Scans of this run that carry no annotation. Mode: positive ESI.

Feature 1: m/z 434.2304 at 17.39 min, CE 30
over 50%: 77.0425 91.0580 93.0375 | 15 to 50%: 105.0737 | up to 15%: 50.9350 61.0114 79.0216 158.1556 309.9900

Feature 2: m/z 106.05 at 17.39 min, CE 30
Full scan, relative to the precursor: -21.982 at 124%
over 50%: 66.0348 | up to 15%: 56.0505 64.0192 91.0299

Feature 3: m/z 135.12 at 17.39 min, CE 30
over 50%: 93.0454 94.0534 | up to 15%: 68.0378 84.0326 95.0557

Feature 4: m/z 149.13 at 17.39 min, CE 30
over 50%: 67.0300 | up to 15%: 68.0332

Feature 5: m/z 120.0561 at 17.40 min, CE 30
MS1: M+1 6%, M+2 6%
over 50%: 79.0299 120.0561 | 15 to 50%: 93.0453 | up to 15%: 52.0190 68.0503 80.0330

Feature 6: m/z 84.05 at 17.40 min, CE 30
over 50%: 69.0454 | up to 15%: 56.0504

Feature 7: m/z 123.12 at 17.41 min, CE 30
over 50%: 82.0533 | up to 15%: 83.0564

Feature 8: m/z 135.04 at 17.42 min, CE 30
over 50%: 93.0453 94.0533 | up to 15%: 68.0378 84.0326 95.0559

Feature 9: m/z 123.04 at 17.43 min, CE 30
over 50%: 82.0534 | up to 15%: 83.0565

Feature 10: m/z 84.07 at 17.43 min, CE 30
over 50%: 69.0456 | up to 15%: 56.0504

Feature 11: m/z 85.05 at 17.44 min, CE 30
over 50%: 69.0456 | up to 15%: 56.0503 57.0583 70.0490 83.0614

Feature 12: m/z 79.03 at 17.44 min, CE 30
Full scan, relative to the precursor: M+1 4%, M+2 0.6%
over 50%: 52.0191 79.0299 | 15 to 50%: 53.0270 | up to 15%: 53.0031 53.9983 54.0347 55.0188

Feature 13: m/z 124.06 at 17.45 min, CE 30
over 50%: 82.0534 | up to 15%: 83.0567

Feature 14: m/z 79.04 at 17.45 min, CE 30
over 50%: 52.0191 53.0270 | up to 15%: 53.0031 53.9983 54.0348 55.0187 56.0139

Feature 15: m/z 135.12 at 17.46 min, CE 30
over 50%: 93.0454 94.0534 | up to 15%: 68.0378 83.0249 84.0324 95.0556

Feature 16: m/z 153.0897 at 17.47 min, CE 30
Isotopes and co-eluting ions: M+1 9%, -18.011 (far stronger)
over 50%: 110.0720 | 15 to 50%: 111.0802 | up to 15%: 60.0454 82.0535 83.0612 94.0536 124.0871 126.0428 153.0902

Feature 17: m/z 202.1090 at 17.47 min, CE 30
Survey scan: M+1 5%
over 50%: 161.0827 179.0933 | up to 15%: 120.0564 162.0866 180.0966 202.1096

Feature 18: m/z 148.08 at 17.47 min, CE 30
over 50%: 67.0301

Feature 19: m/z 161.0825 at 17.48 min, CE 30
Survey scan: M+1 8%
over 50%: 93.0454 120.0561 161.0825 | 15 to 50%: 68.0503 79.0299 95.0609 96.0449 119.0610 121.0644 134.0716 | up to 15%: 54.0348 69.0456 92.0502 111.0557

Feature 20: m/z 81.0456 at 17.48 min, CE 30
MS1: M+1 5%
over 50%: 54.0347 | 15 to 50%: 81.0455 | up to 15%: 53.0270

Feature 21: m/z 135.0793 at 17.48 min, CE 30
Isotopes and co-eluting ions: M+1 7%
over 50%: 93.0453 94.0533 135.0792 | up to 15%: 84.0326 95.0558

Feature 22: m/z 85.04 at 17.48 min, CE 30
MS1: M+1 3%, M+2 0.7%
over 50%: 85.0403 | 15 to 50%: 69.0456 | up to 15%: 56.0504

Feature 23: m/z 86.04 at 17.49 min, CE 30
over 50%: 86.0434 | 15 to 50%: 55.0186 57.0345 57.0581 69.0343 70.0489 86.0375 | up to 15%: 58.0660

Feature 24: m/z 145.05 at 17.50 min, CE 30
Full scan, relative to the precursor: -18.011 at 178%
over 50%: 69.0344 83.0136 85.0290 99.0446 | 15 to 50%: 57.0342 71.0499 77.0142 81.0342 83.0498 105.0447 145.0500 | up to 15%: 89.0607

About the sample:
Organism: Zea mays
Mass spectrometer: Thermo Q Exactive Orbitrap
Study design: Maize plants were grown under different temperature regimes (normal, hot day, hot day and hot night). Developing kernels were sampled at several days after pollination.
Material: Maize kernel
Time: 16 days after pollination
Method: positive mode
Treatment: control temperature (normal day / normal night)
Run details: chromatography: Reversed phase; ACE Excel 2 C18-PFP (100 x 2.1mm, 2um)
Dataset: 2014 Biotron Experiment Metabolites
